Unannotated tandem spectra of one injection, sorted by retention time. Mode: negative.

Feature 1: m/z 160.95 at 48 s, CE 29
m/z	Intensität
116.73	100
116.13	3

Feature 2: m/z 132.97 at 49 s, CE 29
m/z	Intensität
132.81	100
114.92	30
88.87	2

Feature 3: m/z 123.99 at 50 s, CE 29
m/z	Intensität
61.60	100
79.77	57
79.14	14
123.75	12
104.82	4
78.49	3

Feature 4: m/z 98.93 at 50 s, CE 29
m/z	Intensität
98.73	100
54.57	4

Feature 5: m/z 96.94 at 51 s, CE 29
m/z	Intensität
96.79	100
52.78	1

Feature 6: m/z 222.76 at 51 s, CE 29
m/z	Intensität
178.67	100
222.87	9
204.83	7
208.82	6
121.77	4
199.74	3

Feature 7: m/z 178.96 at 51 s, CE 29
m/z	Intensität
134.82	100
160.84	46
142.76	31
88.71	20
118.92	16
130.88	7
112.92	6
148.88	5
86.77	4
106.54	4

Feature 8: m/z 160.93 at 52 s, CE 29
m/z	Intensität
116.72	100
130.86	5
100.81	4

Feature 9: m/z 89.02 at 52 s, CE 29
m/z	Intensität
88.74	100
74.92	1

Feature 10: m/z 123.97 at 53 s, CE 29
m/z	Intensität
61.64	100
79.55	79
123.81	12
104.90	5

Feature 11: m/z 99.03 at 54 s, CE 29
m/z	Intensität
98.73	100
54.65	3

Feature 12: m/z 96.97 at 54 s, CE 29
m/z	Intensität
96.71	100
52.76	2

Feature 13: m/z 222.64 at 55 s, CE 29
m/z	Intensität
178.59	100
208.98	17
222.90	11
204.93	8
199.89	5
204.11	3
210.03	3

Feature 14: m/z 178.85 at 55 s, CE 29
m/z	Intensität
134.64	100
160.88	28
142.93	15
88.90	11
118.96	7
86.85	4
130.75	4
112.77	3

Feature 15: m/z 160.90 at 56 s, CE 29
m/z	Intensität
116.69	100
130.87	9
100.82	8
132.78	5
112.79	5
142.77	4
96.86	4

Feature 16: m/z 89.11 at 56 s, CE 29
m/z	Intensität
88.78	100
74.90	1
76.02	1

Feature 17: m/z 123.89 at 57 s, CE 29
m/z	Intensität
61.64	100
79.58	74
123.91	20
104.94	8

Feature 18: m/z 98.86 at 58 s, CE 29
m/z	Intensität
98.68	100
54.76	3

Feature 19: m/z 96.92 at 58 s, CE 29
m/z	Intensität
96.72	100
52.77	2

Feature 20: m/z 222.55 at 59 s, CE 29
m/z	Intensität
178.87	100
178.22	56
208.88	25
222.83	23
199.81	13
204.95	13
209.91	6
160.83	5
200.59	4
203.99	3

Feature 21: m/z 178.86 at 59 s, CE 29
m/z	Intensität
134.69	100
160.84	32
142.78	19
88.77	13
118.90	11
130.86	4
148.86	4

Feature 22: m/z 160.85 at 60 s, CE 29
m/z	Intensität
116.79	100
130.97	13
100.87	12
132.86	9
112.74	7
142.75	5
72.81	4
88.84	4
160.83	4

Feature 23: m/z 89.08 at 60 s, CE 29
m/z	Intensität
88.76	100
76.04	1

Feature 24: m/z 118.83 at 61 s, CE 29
m/z	Intensität
118.87	100
100.85	27
74.73	26
73.86	19
90.89	6
89.05	5
99.76	4
58.98	4
89.93	2
88.04	1

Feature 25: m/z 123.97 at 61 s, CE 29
m/z	Intensität
61.73	100
79.49	69
123.85	14
104.79	5
103.71	3

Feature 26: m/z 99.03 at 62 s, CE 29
m/z	Intensität
98.65	100
54.66	3

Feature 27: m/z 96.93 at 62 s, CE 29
m/z	Intensität
96.77	100
52.70	2

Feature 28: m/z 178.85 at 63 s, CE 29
m/z	Intensität
134.67	100
160.91	30
142.95	22
118.84	14
88.88	12
130.61	6
112.86	4
148.87	4
106.60	3

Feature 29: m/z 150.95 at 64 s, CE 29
m/z	Intensität
150.97	100
99.84	4

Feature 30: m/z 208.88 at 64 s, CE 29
m/z	Intensität
190.94	100
209.09	76

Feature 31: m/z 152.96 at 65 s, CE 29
m/z	Intensität
153.00	100
51.81	54
50.76	28
99.75	13
100.71	10
108.85	7
133.02	4
134.00	4
107.96	2

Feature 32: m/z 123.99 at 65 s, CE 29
m/z	Intensität
61.78	100
79.58	90
123.86	19
104.84	9
103.83	5

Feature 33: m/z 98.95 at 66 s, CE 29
m/z	Intensität
98.85	100
54.68	4

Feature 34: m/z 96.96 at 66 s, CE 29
m/z	Intensität
96.83	100
52.69	2

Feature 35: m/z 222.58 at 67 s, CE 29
m/z	Intensität
178.85	100
178.12	21
222.62	16
208.94	9
204.90	6
160.81	6
199.98	5
176.95	4
210.95	3

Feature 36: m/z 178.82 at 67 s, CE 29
m/z	Intensität
134.76	100
160.87	34
142.80	18
118.74	11
88.87	9
131.03	4

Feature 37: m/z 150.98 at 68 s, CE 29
m/z	Intensität
150.89	100
99.84	16
118.68	7
132.89	7
130.91	6
121.92	4
98.70	3
106.90	3
131.97	3
100.78	2
88.84	2
58.80	2
50.87	1
106.07	1
112.81	1
123.00	1
135.82	1
97.03	1

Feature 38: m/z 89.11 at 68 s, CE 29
m/z	Intensität
88.72	100
58.93	1

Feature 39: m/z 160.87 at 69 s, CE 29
m/z	Intensität
116.78	100
130.90	10
100.83	9
132.78	9
112.84	8
142.96	5
72.78	4
160.97	4
88.88	4
96.85	3

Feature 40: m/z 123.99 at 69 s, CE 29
m/z	Intensität
61.72	100
79.64	77
123.80	21
104.89	9
103.87	4

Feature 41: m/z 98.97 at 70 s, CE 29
m/z	Intensität
98.74	100
54.71	4

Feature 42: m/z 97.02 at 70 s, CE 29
m/z	Intensität
96.68	100
52.78	2

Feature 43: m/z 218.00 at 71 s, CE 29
m/z	Intensität
120.68	100

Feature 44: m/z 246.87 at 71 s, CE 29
m/z	Intensität
203.06	100
161.00	36

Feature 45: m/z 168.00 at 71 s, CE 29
m/z	Intensität
123.95	100
147.85	74

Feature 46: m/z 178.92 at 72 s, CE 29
m/z	Intensität
134.85	100
160.93	39
162.94	36
142.94	22
118.88	15
88.71	13
92.76	5
130.86	5
135.89	4
148.93	4
112.77	3
86.76	3

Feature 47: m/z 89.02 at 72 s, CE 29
m/z	Intensität
88.81	100
58.91	1

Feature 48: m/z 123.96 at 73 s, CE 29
m/z	Intensität
61.78	100
79.73	67
123.85	21
78.97	12
104.93	8
103.80	4

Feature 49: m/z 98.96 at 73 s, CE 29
m/z	Intensität
98.80	100
54.71	4

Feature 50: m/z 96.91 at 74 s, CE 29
m/z	Intensität
96.68	100
52.71	2

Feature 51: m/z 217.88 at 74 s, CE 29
m/z	Intensität
120.80	100

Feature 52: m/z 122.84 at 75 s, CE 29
m/z	Intensität
122.82	100
77.77	9
103.79	6
104.77	4
79.72	3
59.72	3
94.96	1
60.91	1
85.90	1

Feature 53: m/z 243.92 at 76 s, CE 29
m/z	Intensität
225.96	100
117.85	61
164.04	56
95.75	43
226.97	10
198.03	8
165.12	7
181.89	6
118.87	5
80.84	4
162.05	4

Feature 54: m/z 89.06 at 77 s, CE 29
m/z	Intensität
88.77	100
74.90	1

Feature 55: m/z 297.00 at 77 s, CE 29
m/z	Intensität
178.89	100
134.97	37
160.98	36
142.79	20
118.93	18
112.79	15
100.90	9
88.79	8
130.88	7
148.83	5
86.76	3
282.08	3

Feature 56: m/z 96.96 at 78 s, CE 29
m/z	Intensität
96.76	100
52.73	2

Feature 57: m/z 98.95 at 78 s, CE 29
m/z	Intensität
98.64	100
54.75	4

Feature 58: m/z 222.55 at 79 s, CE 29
m/z	Intensität
134.87	100
178.62	49
86.68	10
222.78	7
205.00	6
208.97	6
200.05	4

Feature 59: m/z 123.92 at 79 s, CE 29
m/z	Intensität
61.72	100
79.75	68
123.79	21
79.11	15
104.84	7
103.83	3

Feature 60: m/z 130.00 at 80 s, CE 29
m/z	Intensität
129.89	100
85.04	2
56.83	1

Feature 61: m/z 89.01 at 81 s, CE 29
m/z	Intensität
88.77	100
74.90	1
75.97	1

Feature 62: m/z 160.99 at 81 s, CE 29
m/z	Intensität
116.78	100
130.88	24
100.74	23
129.84	20
132.87	18
112.89	11
142.86	10
88.66	9
72.75	8
160.88	6
96.87	5
58.71	4
82.76	4
117.96	3

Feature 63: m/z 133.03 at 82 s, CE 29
m/z	Intensität
132.87	100

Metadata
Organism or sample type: Nicotiana tabacum
Preparation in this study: Lyophilized leaf (6 mg) extracted in methanol with recovery standards on a MicroLab STAR system; split for LC and GC. LC-MS on Thermo LTQ in positive and negative ion modes.
Sample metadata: method: LC-MS negative ion mode, Thermo LTQ; material: leaf; strain: White Burley
Title: M-CMV infected Nicotiana tabacum
